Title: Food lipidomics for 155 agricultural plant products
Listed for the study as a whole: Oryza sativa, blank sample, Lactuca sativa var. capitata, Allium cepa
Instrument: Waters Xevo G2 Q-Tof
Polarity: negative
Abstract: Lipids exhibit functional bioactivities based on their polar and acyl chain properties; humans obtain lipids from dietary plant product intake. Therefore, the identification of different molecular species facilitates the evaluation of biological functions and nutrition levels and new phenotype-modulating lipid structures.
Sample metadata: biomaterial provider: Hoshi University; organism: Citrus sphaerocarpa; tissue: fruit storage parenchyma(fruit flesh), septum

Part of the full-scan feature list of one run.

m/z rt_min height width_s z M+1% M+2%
101.9330 2.30 1.9e2 2 - - -
334.8941 2.30 1.8e2 5 - - -
672.4684 2.30 1.6e2 11 - - -
488.8660 2.32 3.3e2 4 - - -
154.9967 2.32 1.4e2 4 - - -
279.9060 2.33 3.6e2 6 - - -
158.9732 2.33 2.4e2 3 - - -
611.3599 2.33 2.2e2 4 - - -
389.9552 2.34 5.8e2 6 - - -
427.0026 2.34 1.7e2 4 - - -
695.4704 2.35 5.3e2 6 1 22 -
320.7177 2.35 4.3e2 5 - - -
449.9682 2.35 2.6e2 6 - - -
488.8730 2.35 2.2e2 5 - - -
681.9059 2.36 2.6e2 9 - - -
332.9504 2.36 1.4e2 4 - - -
147.9386 2.36 1.2e2 3 - - -
457.9345 2.37 3.8e2 9 - - -
144.9212 2.37 1.2e2 5 - - -
672.4791 2.38 2.3e2 5 - - -
140.9642 2.38 2.4e2 5 - - -
322.7197 2.39 3.6e2 4 - - -
458.9490 2.39 2.5e2 10 - - -
297.9781 2.40 2.3e2 3 - - -
199.9425 2.40 1.8e2 8 - - -
680.8923 2.40 1.6e2 4 - - -
510.8444 2.40 1.4e2 5 - - -
227.9388 2.41 2.2e2 7 - - -
184.9588 2.42 2.7e2 4 - - -
257.9822 2.42 2.2e2 8 - - -
611.3747 2.42 1.9e2 3 - - -
154.9999 2.42 1.3e2 3 - - -
193.0208 2.43 6.0e2 5 - - -
101.9384 2.43 1.6e2 7 - - -
669.4517 2.44 1.9e2 4 - - -
142.8852 2.44 1.7e2 3 - - -
682.9149 2.44 1.4e2 8 - - -
445.9689 2.45 1.9e2 5 - - -
107.0246 2.45 1.5e2 4 - - -
332.9562 2.46 1.8e2 11 - - -
320.7176 2.47 4.1e2 6 - - -
285.9418 2.47 2.9e2 4 - - -
671.4792 2.49 3.8e2 6 - - -
121.0371 2.49 1.3e2 5 - - -
695.4663 2.50 4.5e2 4 - - -
407.0053 2.50 3.0e2 5 - - -
142.8815 2.50 1.8e2 7 - - -
672.4614 2.50 1.8e2 3 - - -
436.9690 2.51 4.5e2 3 - - -
322.7208 2.52 2.8e2 6 - - -
610.3741 2.52 1.9e2 3 - - -
331.9505 2.52 4.3e2 5 - - -
297.9788 2.52 2.5e2 4 - - -
99.9261 2.52 2.4e2 3 - - -
144.8809 2.53 4.4e2 4 - - -
195.9474 2.53 3.3e2 19 - - -
696.4661 2.54 2.1e2 5 - - -
431.9628 2.54 1.2e2 5 - - -
184.9481 2.55 4.3e2 4 - - -
155.9540 2.55 2.1e2 6 - - -
158.9757 2.56 4.4e2 9 - - -
320.7124 2.56 3.0e2 5 - - -
115.0058 2.56 2.5e2 5 - - -
121.0394 2.56 2.3e2 3 - - -
167.9578 2.56 2.2e2 5 - - -
695.4723 2.57 4.2e2 6 - - -
331.9458 2.57 2.4e2 4 - - -
489.8831 2.58 1.4e2 4 - - -
693.4400 2.58 1.3e2 4 - - -
427.0168 2.59 2.6e2 5 - - -
162.8943 2.59 1.5e2 6 - - -
149.0368 2.59 1.0e2 4 - - -
322.7159 2.61 5.5e2 4 - - -
199.9370 2.61 2.2e2 5 - - -
290.9485 2.61 1.0e2 6 - - -
438.9734 2.61 1.0e2 3 - - -
142.8840 2.61 3.1e2 4 - - -
489.8752 2.61 2.0e2 4 - - -
390.9619 2.61 1.5e2 3 - - -
693.4580 2.62 2.0e2 5 - - -
696.4640 2.63 2.0e2 3 - - -
353.9024 2.63 1.8e2 5 - - -
671.4674 2.65 5.6e2 5 - - -
256.9339 2.65 1.9e2 3 - - -
129.0177 2.66 4.6e2 2 - - -
112.0093 2.66 1.8e2 4 - - -
458.9406 2.66 1.8e2 6 - - -
283.9688 2.66 1.1e2 4 - - -
140.9617 2.67 2.5e2 7 - - -
294.9964 2.68 4.5e2 3 - - -
672.4738 2.68 3.0e2 4 - - -
290.9519 2.69 1.5e2 6 - - -
297.9780 2.69 3.1e2 6 - - -
438.9737 2.69 2.2e2 3 - - -
155.9501 2.69 2.0e2 4 - - -
449.9713 2.70 4.5e2 4 - - -
320.7122 2.71 4.1e2 7 - - -
256.9452 2.71 1.1e2 3 - - -
681.9203 2.71 1.1e2 9 - - -
158.9785 2.72 3.5e2 7 - - -
